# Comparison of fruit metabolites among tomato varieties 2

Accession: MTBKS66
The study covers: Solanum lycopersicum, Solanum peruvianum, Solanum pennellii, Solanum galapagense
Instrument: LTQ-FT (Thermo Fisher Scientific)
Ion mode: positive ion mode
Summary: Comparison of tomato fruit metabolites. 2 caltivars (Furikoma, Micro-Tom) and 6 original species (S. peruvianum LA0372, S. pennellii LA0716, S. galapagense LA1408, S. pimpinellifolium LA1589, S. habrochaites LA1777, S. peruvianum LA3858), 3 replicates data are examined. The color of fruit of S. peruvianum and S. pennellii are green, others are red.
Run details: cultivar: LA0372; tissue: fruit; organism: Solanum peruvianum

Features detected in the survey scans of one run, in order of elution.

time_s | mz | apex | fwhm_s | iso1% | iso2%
3359 | 610.314 | 7.3e3 | 12 | - | -
3360 | 267.951 | 6.9e4 | 18 | - | -
3360 | 540.614 | 6.1e4 | 9 | - | -
3360 | 313.992 | 1.9e4 | 18 | - | -
3360 | 579.271 | 1.6e4 | 9 | - | -
3360 | 830.395 | 1.4e4 | 17 | - | -
3360 | 811.438 | 1.2e4 | 12 | - | -
3360 | 821.905 | 9.3e3 | 12 | - | -
3360 | 1080.557 | 8.4e3 | 20 | - | -
3360 | 553.923 | 7.5e3 | 8 | - | -
3368 | 380.028 | 3.5e3 | 15 | - | -
3373 | 1125.692 | 8.7e3 | 24 | - | -
3373 | 535.273 | 6.7e3 | 12 | - | -
3373 | 266.957 | 6.0e3 | 11 | - | -
3374 | 311.002 | 5.2e4 | 17 | - | -
3377 | 843.457 | 7.9e3 | 8 | - | -
3377 | 811.452 | 5.6e3 | 31 | - | -
3383 | 612.292 | 7.7e3 | 38 | - | -
3386 | 236.184 | 3.2e4 | 8 | - | -
3386 | 818.897 | 3.6e3 | 9 | - | -
3388 | 267.951 | 6.6e4 | 18 | - | -
3388 | 553.932 | 2.2e4 | 12 | - | -
3389 | 311.002 | 6.9e4 | 25 | - | -
3389 | 810.937 | 3.0e4 | 15 | - | -
3389 | 1361.774 | 7.4e3 | 18 | - | -
3392 | 1218.564 | 1.5e4 | 26 | - | -
3394 | 553.598 | 4.0e4 | 52 | - | -
3394 | 611.278 | 1.2e4 | 44 | - | -
3394 | 812.924 | 9.9e3 | 20 | - | -
3394 | 312.000 | 6.4e3 | 32 | - | -
3396 | 311.003 | 4.3e4 | 8 | - | -
3403 | 821.410 | 6.7e3 | 17 | - | -
3403 | 1217.511 | 6.3e3 | 14 | - | -
3412 | 1123.644 | 7.9e3 | 14 | - | -
